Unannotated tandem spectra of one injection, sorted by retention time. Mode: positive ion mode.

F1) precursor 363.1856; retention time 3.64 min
(76.043,392)
(106.003,392)
(145.086,392)
(156.082,509)
(163.078,999)
(164.074,274)
(177.064,372)
(225.998,450)
(241.155,392)
(243.108,392)
(272.099,431)
(276.124,392)
(283.166,372)
(315.046,372)
(339.173,431)
(361.200,431)

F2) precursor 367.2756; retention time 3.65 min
(117.089,263)
(127.012,70)
(136.047,58)
(170.110,73)
(175.133,55)
(199.026,73)
(203.063,70)
(206.014,58)
(245.095,79)
(291.205,55)
(334.201,61)
(348.100,61)
(365.135,999)
(365.194,161)
(365.664,64)

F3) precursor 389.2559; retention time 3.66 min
(91.053,88)
(119.087,80)
(129.073,84)
(133.102,77)
(150.910,84)
(158.073,88)
(161.024,73)
(167.071,70)
(169.048,91)
(169.840,77)
(174.975,77)
(177.056,77)
(177.127,73)
(191.110,77)
(223.088,80)
(225.177,73)
(227.004,70)
(256.098,88)
(273.087,73)
(308.199,80)
(313.168,80)
(314.059,77)
(317.217,73)
(320.109,88)
(329.165,77)
(351.114,128)
(382.199,73)
(389.251,999)

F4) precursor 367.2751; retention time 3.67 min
(117.090,114)
(139.076,80)
(143.998,73)
(165.092,73)
(170.024,66)
(176.134,66)
(200.015,76)
(205.085,69)
(225.114,66)
(233.171,114)
(235.017,66)
(243.176,76)
(247.082,73)
(266.130,66)
(309.097,86)
(348.107,69)
(351.237,66)
(365.134,999)
(365.195,366)
(365.246,76)

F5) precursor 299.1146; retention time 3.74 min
(102.923,451)
(119.085,412)
(125.000,451)
(125.097,823)
(127.111,412)
(131.107,490)
(137.098,451)
(162.138,392)
(165.070,392)
(167.092,412)
(177.162,392)
(187.113,431)
(198.088,431)
(199.060,490)
(200.991,470)
(205.071,510)
(211.059,941)
(215.180,412)
(219.132,392)
(239.094,392)
(256.260,510)
(257.246,999)
(258.259,529)
(261.124,412)
(269.080,412)
(275.258,470)
(277.097,451)
(284.194,431)

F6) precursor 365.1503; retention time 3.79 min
(93.070,749)
(167.072,718)
(199.141,593)
(201.917,593)
(207.048,656)
(223.129,593)
(243.064,812)
(318.078,749)
(347.103,687)
(363.212,999)

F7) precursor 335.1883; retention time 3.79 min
(105.030,588)
(111.042,646)
(137.060,558)
(149.059,999)
(150.066,500)
(175.112,558)
(216.018,793)
(249.080,558)
(253.091,588)
(269.084,382)
(271.014,646)
(271.103,706)
(273.041,588)
(276.168,558)
(287.017,735)
(320.287,558)
(333.122,382)
(333.165,940)
(333.195,558)

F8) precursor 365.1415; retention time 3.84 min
(105.035,884)
(143.107,769)
(171.104,884)
(210.130,846)
(223.073,884)
(223.100,769)
(227.058,922)
(235.090,769)
(247.082,807)
(265.129,884)
(268.135,961)
(319.192,730)
(327.136,653)
(333.147,577)
(345.205,999)
(349.199,807)
(363.194,884)

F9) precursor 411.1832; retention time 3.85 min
(152.106,44)
(195.094,44)
(207.103,42)
(215.086,46)
(217.083,999)
(218.086,139)
(219.091,44)
(232.088,42)
(235.097,42)
(291.120,91)
(311.120,46)
(351.146,72)
(353.876,44)
(355.134,40)
(367.808,42)
(409.218,126)

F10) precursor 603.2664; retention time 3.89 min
(124.085,66)
(127.113,73)
(131.071,76)
(163.125,73)
(170.102,73)
(177.114,90)
(195.152,90)
(209.085,70)
(210.072,93)
(216.027,70)
(239.076,66)
(245.136,73)
(261.110,388)
(262.115,66)
(285.093,70)
(289.180,73)
(324.084,80)
(338.105,73)
(355.086,70)
(357.123,76)
(365.136,999)
(366.140,232)
(367.147,163)
(368.144,83)
(411.240,70)
(568.599,86)
(568.774,80)
(594.351,76)

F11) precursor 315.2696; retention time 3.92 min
(105.030,42)
(149.060,106)
(212.201,999)
(213.202,135)

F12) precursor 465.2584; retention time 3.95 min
(137.062,53)
(150.095,64)
(161.087,61)
(180.002,66)
(219.105,53)
(225.064,53)
(225.117,61)
(227.126,999)
(228.129,109)
(229.131,48)
(251.124,72)
(251.158,53)
(260.992,53)
(261.109,623)
(262.114,98)
(279.076,58)
(321.132,45)
(365.041,53)
(423.731,61)
(463.263,50)

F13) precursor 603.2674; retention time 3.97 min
(151.027,74)
(151.081,74)
(157.090,92)
(163.114,74)
(165.968,74)
(185.138,103)
(192.111,74)
(193.121,74)
(239.150,74)
(261.110,321)
(262.117,144)
(264.162,92)
(272.158,74)
(279.172,92)
(352.214,74)
(365.135,999)
(366.137,291)
(367.142,114)
(369.082,96)
(382.724,74)
(383.743,88)
(391.261,74)
(409.102,74)
(483.104,74)
(492.165,77)
(513.298,77)
(581.384,77)
(601.214,85)

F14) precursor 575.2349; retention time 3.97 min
(128.059,97)
(132.104,85)
(141.100,89)
(143.081,81)
(215.022,89)
(217.062,85)
(230.060,101)
(235.076,77)
(253.986,77)
(261.109,417)
(262.116,85)
(276.184,81)
(287.169,93)
(308.272,81)
(310.051,97)
(327.187,77)
(330.714,77)
(337.103,999)
(339.103,85)
(339.177,85)
(340.059,162)
(355.224,77)
(358.062,77)
(365.144,81)
(389.172,93)
(401.228,89)
(429.122,121)
(541.415,81)

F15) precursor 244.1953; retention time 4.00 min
(100.081,50)
(105.031,50)
(105.066,52)
(110.094,52)
(111.078,52)
(125.098,58)
(127.074,60)
(135.112,52)
(138.121,60)
(139.148,55)
(163.150,139)
(173.134,63)
(180.173,68)
(181.157,173)
(190.158,58)
(191.056,68)
(191.143,58)
(192.147,78)
(194.985,58)
(198.180,105)
(199.116,52)
(203.034,76)
(208.172,201)
(209.176,55)
(210.161,55)
(226.179,999)
(227.184,275)
(237.100,52)

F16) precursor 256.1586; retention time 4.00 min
(103.073,40)
(105.033,264)
(163.075,999)
(164.081,133)
(165.081,79)
(197.120,48)
(229.081,50)
(239.128,42)

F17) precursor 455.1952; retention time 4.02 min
(105.034,246)
(149.066,301)
(180.963,274)
(203.105,287)
(205.068,287)
(241.081,411)
(261.113,192)
(286.030,342)
(325.148,315)
(325.298,260)
(340.185,260)
(382.269,356)
(385.189,274)
(395.208,274)
(421.226,301)
(435.206,260)
(437.307,260)
(453.207,999)

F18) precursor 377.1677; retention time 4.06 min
(139.001,75)
(160.994,75)
(175.104,75)
(179.000,94)
(189.051,94)
(197.008,90)
(197.084,75)
(217.959,71)
(232.076,98)
(256.161,109)
(258.039,90)
(258.101,999)
(259.105,75)
(273.070,83)
(277.076,64)
(279.119,98)
(295.081,75)
(296.203,83)
(299.263,75)
(317.185,71)
(317.227,79)
(343.172,79)
(346.103,83)
(353.989,83)
(357.195,64)
(359.075,71)
(359.162,71)
(359.241,75)

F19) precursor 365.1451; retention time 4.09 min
(119.050,633)
(183.093,699)
(197.051,733)
(286.330,633)
(292.198,600)
(305.135,733)
(327.259,666)
(363.175,533)
(363.215,999)

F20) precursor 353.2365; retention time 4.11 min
(151.074,278)
(163.076,253)
(165.109,253)
(167.069,278)
(170.032,253)
(177.128,253)
(184.075,291)
(213.109,240)
(219.120,240)
(231.069,240)
(238.173,278)
(258.103,342)
(279.129,253)
(309.202,544)
(317.143,240)
(323.222,253)
(333.206,278)
(351.130,177)
(351.214,999)

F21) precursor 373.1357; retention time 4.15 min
(133.086,267)
(137.062,232)
(153.020,999)
(153.091,279)
(164.076,232)
(165.062,232)
(181.087,267)
(184.109,255)
(189.054,290)
(197.006,232)
(222.061,244)
(248.177,290)
(267.114,232)
(270.041,418)
(273.070,255)
(295.116,302)
(295.222,244)
(298.047,244)
(299.054,244)
(300.055,407)
(313.068,383)
(315.089,592)
(327.053,349)
(328.058,557)
(343.077,476)
(344.074,325)
(344.898,244)
(358.107,557)

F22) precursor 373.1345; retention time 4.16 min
(95.089,768)
(136.020,487)
(150.917,615)
(153.017,563)
(163.076,692)
(181.015,538)
(196.025,666)
(199.022,487)
(204.066,487)
(227.175,512)
(229.063,512)
(231.099,563)
(254.059,999)
(267.098,615)
(282.049,538)
(283.059,563)
(287.092,563)
(299.041,871)
(299.122,512)
(300.060,794)
(316.091,640)
(331.126,615)
(336.203,640)
(341.066,897)
(343.072,922)
(344.084,743)
(358.109,589)
(360.124,538)

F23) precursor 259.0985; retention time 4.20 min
(111.117,500)
(135.096,452)
(139.072,476)
(164.080,999)
(197.014,571)
(199.090,618)
(209.116,500)
(257.246,500)

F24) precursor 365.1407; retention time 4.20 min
(106.034,68)
(137.016,61)
(149.091,61)
(163.069,61)
(175.046,64)
(201.090,64)
(208.048,77)
(244.100,61)
(251.114,64)
(263.158,77)
(273.179,52)
(276.072,64)
(307.100,77)
(309.172,68)
(313.093,58)
(363.178,90)
(363.216,55)
(365.135,999)

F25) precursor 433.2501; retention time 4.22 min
(97.103,66)
(110.108,55)
(123.084,49)
(125.099,106)
(143.105,46)
(153.092,44)
(171.100,62)
(189.115,62)
(209.079,53)
(214.120,53)
(215.066,44)
(215.101,44)
(227.128,683)
(228.130,157)
(233.083,46)
(235.134,135)
(236.132,46)
(245.138,999)
(245.192,49)
(246.139,128)
(279.129,55)
(377.155,91)
(380.871,57)
(397.221,225)
(413.218,84)
(415.232,617)
(416.236,60)
(417.233,62)

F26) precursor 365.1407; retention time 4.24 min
(141.091,74)
(147.083,51)
(211.067,48)
(234.100,56)
(243.096,48)
(243.169,56)
(267.124,51)
(277.183,51)
(331.184,61)
(363.222,74)
(365.135,999)

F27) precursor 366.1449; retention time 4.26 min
(196.014,237)
(198.018,208)
(205.065,208)
(223.120,208)
(236.088,287)
(240.085,237)
(243.100,148)
(303.166,237)
(323.022,247)
(336.229,188)
(341.128,198)
(349.280,198)
(351.170,188)
(354.075,198)
(360.222,247)
(364.168,198)
(364.214,198)
(364.278,198)
(366.141,999)

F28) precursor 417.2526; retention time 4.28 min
(125.099,157)
(139.041,86)
(147.119,86)
(153.087,82)
(171.101,153)
(189.109,212)
(205.128,75)
(227.130,183)
(228.131,52)
(230.148,78)
(235.129,63)
(245.161,71)
(283.109,78)
(322.054,82)
(365.231,71)
(381.225,67)
(397.217,112)
(398.155,71)
(398.220,60)
(399.222,78)
(401.155,86)
(415.233,999)
(415.308,52)

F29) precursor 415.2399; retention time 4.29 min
(98.972,194)
(99.047,203)
(107.089,176)
(111.118,213)
(125.097,296)
(132.067,231)
(171.100,897)
(189.110,518)
(190.119,176)
(227.128,999)
(228.140,213)
(235.134,120)
(277.193,185)
(295.159,259)
(349.146,222)
(365.235,222)
(371.175,268)
(379.247,157)
(386.197,176)
(390.267,203)
(397.225,527)
(398.226,129)
(399.174,176)
(412.693,222)

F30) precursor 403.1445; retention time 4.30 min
(95.048,66)
(134.106,72)
(138.068,66)
(165.053,122)
(177.067,72)
(201.084,82)
(214.088,76)
(215.069,95)
(230.136,69)
(241.049,72)
(245.077,66)
(246.021,69)
(253.037,66)
(255.071,66)
(267.067,72)
(289.110,72)
(295.051,69)
(299.067,72)
(301.067,99)
(315.057,161)
(327.050,131)
(327.084,115)
(344.655,69)
(357.061,171)
(358.061,72)
(367.201,69)
(373.090,112)
(403.139,999)

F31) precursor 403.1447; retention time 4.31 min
(165.054,719)
(183.069,479)
(212.186,460)
(215.130,819)
(227.129,539)
(237.101,640)
(242.107,460)
(243.108,460)
(255.065,479)
(260.114,559)
(261.115,759)
(276.089,539)
(278.127,999)
(287.062,559)
(301.069,699)
(306.091,479)
(316.053,579)
(317.101,500)
(325.065,460)
(327.088,619)
(330.075,679)
(337.103,500)
(343.039,819)
(352.427,519)
(358.067,659)
(373.099,699)
(378.183,539)
(381.173,500)

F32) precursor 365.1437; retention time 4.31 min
(107.089,358)
(129.051,358)
(137.025,377)
(171.969,396)
(173.045,358)
(177.188,434)
(189.090,358)
(197.157,396)
(211.099,396)
(223.094,358)
(232.046,377)
(237.100,566)
(243.100,320)
(305.080,415)
(313.098,377)
(322.111,434)
(345.199,302)
(349.258,358)
(363.148,320)
(363.201,999)

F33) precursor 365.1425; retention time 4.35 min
(96.986,363)
(107.054,382)
(125.097,454)
(141.093,418)
(163.076,382)
(173.115,472)
(193.086,345)
(195.102,382)
(201.078,418)
(210.118,454)
(215.069,345)
(229.072,382)
(235.209,472)
(252.067,363)
(257.088,345)
(263.119,363)
(329.197,363)
(341.106,363)
(345.194,254)
(346.244,454)
(350.237,345)
(351.185,400)
(363.169,545)
(363.212,999)

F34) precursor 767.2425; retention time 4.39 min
(107.084,81)
(117.068,78)
(122.067,78)
(131.087,104)
(135.082,89)
(155.063,78)
(185.967,81)
(217.080,85)
(230.114,81)
(234.137,111)
(268.155,92)
(285.160,107)
(337.075,85)
(349.209,78)
(361.733,118)
(365.066,148)
(395.110,999)
(396.115,381)
(397.119,104)
(398.114,85)
(467.100,92)
(503.450,92)
(521.624,81)
(539.294,89)
(560.737,96)
(592.752,118)
(609.859,96)
(767.239,92)

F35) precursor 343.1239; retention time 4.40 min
(103.056,206)
(105.035,227)
(107.087,134)
(125.023,170)
(133.067,278)
(134.069,216)
(135.043,196)
(135.080,196)
(148.124,134)
(153.018,819)
(163.076,999)
(164.080,211)
(175.144,175)
(181.014,422)
(193.125,129)
(209.120,134)
(211.845,144)
(242.056,273)
(249.224,129)
(268.070,139)
(270.056,340)
(278.128,139)
(285.075,324)
(286.079,139)
(313.073,433)
(323.229,211)
(328.092,278)
(339.972,134)

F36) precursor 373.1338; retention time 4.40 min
(129.064,262)
(153.022,785)
(156.975,273)
(165.056,392)
(167.004,262)
(171.026,285)
(179.035,285)
(199.025,487)
(208.051,273)
(209.062,262)
(224.037,273)
(269.080,357)
(282.051,309)
(295.063,500)
(296.067,476)
(298.049,345)
(313.072,381)
(315.088,404)
(327.050,999)
(329.114,309)
(339.225,452)
(341.061,583)
(343.083,666)
(353.239,368)
(355.087,297)
(357.211,285)
(358.102,285)
(371.240,404)

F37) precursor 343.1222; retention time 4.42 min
(98.984,40)
(99.047,42)
(105.033,106)
(125.024,38)
(126.031,42)
(133.064,70)
(135.043,44)
(153.020,193)
(153.131,42)
(155.105,38)
(163.074,590)
(164.077,63)
(165.083,44)
(167.004,40)
(178.995,42)
(181.010,70)
(249.185,38)
(253.071,49)
(260.119,47)
(284.066,38)
(284.103,42)
(285.079,51)
(289.185,40)
(302.695,53)
(313.072,157)
(328.098,42)
(335.176,44)
(343.118,999)

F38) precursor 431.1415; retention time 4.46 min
(178.063,253)
(189.109,385)
(207.068,277)
(235.130,289)
(242.160,301)
(249.083,301)
(259.056,253)
(261.125,265)
(271.142,253)
(277.206,265)
(287.016,241)
(287.055,807)
(307.149,277)
(337.075,301)
(339.748,265)
(340.057,325)
(341.059,241)
(352.143,265)
(355.164,277)
(356.102,265)
(371.033,349)
(385.045,518)
(386.059,265)
(389.148,325)
(395.290,493)
(401.076,590)
(416.106,337)
(429.236,999)

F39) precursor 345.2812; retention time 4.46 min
(105.033,140)
(113.103,59)
(125.026,154)
(141.020,53)
(144.001,56)
(163.076,195)
(165.086,59)
(165.124,61)
(167.112,64)
(189.043,67)
(226.216,999)
(227.219,190)
(240.242,61)
(266.069,70)
(269.103,61)
(289.146,56)
(292.200,103)
(299.273,56)
(300.182,59)
(321.936,56)
(341.172,75)

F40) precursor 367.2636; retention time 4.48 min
(145.098,66)
(158.081,80)
(159.075,83)
(198.121,66)
(210.026,83)
(243.094,50)
(243.142,70)
(245.142,66)
(263.103,80)
(349.165,63)
(359.237,63)
(365.135,999)
(365.199,66)

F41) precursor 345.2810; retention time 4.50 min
(105.032,81)
(145.095,45)
(163.076,229)
(164.076,57)
(226.216,999)
(227.219,177)
(289.190,57)
(300.261,45)

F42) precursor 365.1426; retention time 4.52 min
(123.042,545)
(158.962,431)
(159.082,545)
(167.040,477)
(175.151,477)
(195.146,590)
(219.070,454)
(243.105,999)
(247.120,477)
(258.752,590)
(298.201,477)
(303.975,363)
(323.122,522)
(324.091,477)
(331.144,567)
(342.249,477)

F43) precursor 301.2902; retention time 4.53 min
(240.232,999)
(241.235,171)

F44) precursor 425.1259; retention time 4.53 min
(155.036,70)
(155.108,70)
(157.097,70)
(160.986,77)
(173.953,77)
(183.134,74)
(209.154,70)
(225.117,96)
(240.232,55)
(258.122,77)
(261.108,74)
(278.306,74)
(306.888,77)
(341.203,59)
(347.258,70)
(353.204,70)
(395.076,59)
(407.198,85)
(423.234,122)
(423.269,122)
(425.122,999)

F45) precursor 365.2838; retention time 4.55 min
(107.089,186)
(126.052,313)
(127.055,206)
(157.085,186)
(157.120,186)
(175.135,235)
(223.085,215)
(224.939,196)
(234.183,225)
(240.227,215)
(243.100,166)
(247.179,206)
(254.919,215)
(262.212,999)
(274.195,215)
(287.050,196)
(296.214,186)
(303.142,186)
(307.069,225)
(307.273,735)
(308.277,441)
(321.293,363)
(322.283,186)
(362.773,215)
(363.228,127)

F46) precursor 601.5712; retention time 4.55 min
(95.089,86)
(107.073,52)
(117.071,44)
(124.083,50)
(135.084,46)
(146.091,50)
(149.137,48)
(183.166,44)
(199.124,46)
(227.058,52)
(240.232,999)
(241.235,213)
(261.116,44)
(288.173,56)
(301.285,859)
(302.287,303)
(303.290,82)
(317.210,46)
(323.272,61)
(327.216,44)
(362.758,50)
(365.126,79)
(365.276,59)
(366.281,44)
(368.209,48)
(551.361,44)
(566.335,54)
(585.346,46)

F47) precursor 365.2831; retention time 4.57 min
(105.068,39)
(115.080,37)
(125.097,39)
(126.053,128)
(157.120,61)
(189.103,37)
(233.153,37)
(240.233,34)
(242.240,43)
(243.100,57)
(245.099,43)
(262.218,174)
(263.219,77)
(273.044,37)
(303.162,45)
(303.194,37)
(307.270,57)
(308.061,45)
(308.272,37)
(309.191,39)
(311.103,37)
(321.284,36)
(330.215,37)
(349.247,39)
(363.181,34)
(363.277,39)
(365.278,999)

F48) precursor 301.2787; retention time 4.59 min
(240.196,42)
(240.232,999)
(241.235,186)

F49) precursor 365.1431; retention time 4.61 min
(119.061,477)
(149.018,500)
(163.074,477)
(189.128,431)
(204.084,431)
(243.099,454)
(249.052,431)
(267.140,477)
(331.184,431)
(349.214,318)
(363.185,999)

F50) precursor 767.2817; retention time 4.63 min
(96.047,67)
(139.076,64)
(149.093,64)
(157.105,85)
(171.128,88)
(175.108,70)
(195.108,61)
(211.113,73)
(290.117,67)
(349.132,64)
(361.223,76)
(363.160,64)
(364.779,73)
(365.135,999)
(366.135,165)
(369.178,91)
(373.243,64)
(395.068,210)
(396.072,107)
(405.251,70)
(421.231,61)
(425.121,597)
(426.127,137)
(463.289,70)
(477.118,67)
(566.813,76)
(573.692,64)
(751.295,61)

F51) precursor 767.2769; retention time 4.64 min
(105.072,71)
(149.103,85)
(168.088,85)
(199.147,82)
(287.057,71)
(293.207,78)
(335.050,116)
(363.164,78)
(365.099,537)
(365.135,999)
(365.353,85)
(366.100,187)
(366.146,160)
(395.070,150)
(396.084,92)
(405.243,71)
(409.151,75)
(409.251,99)
(420.032,88)
(425.120,418)
(425.231,78)
(426.125,265)
(426.240,82)
(476.090,88)
(619.526,82)
(638.704,78)
(692.091,88)
(743.121,75)

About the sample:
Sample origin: Homo sapiens
Instrument: maXis
Material: skin swab
Project: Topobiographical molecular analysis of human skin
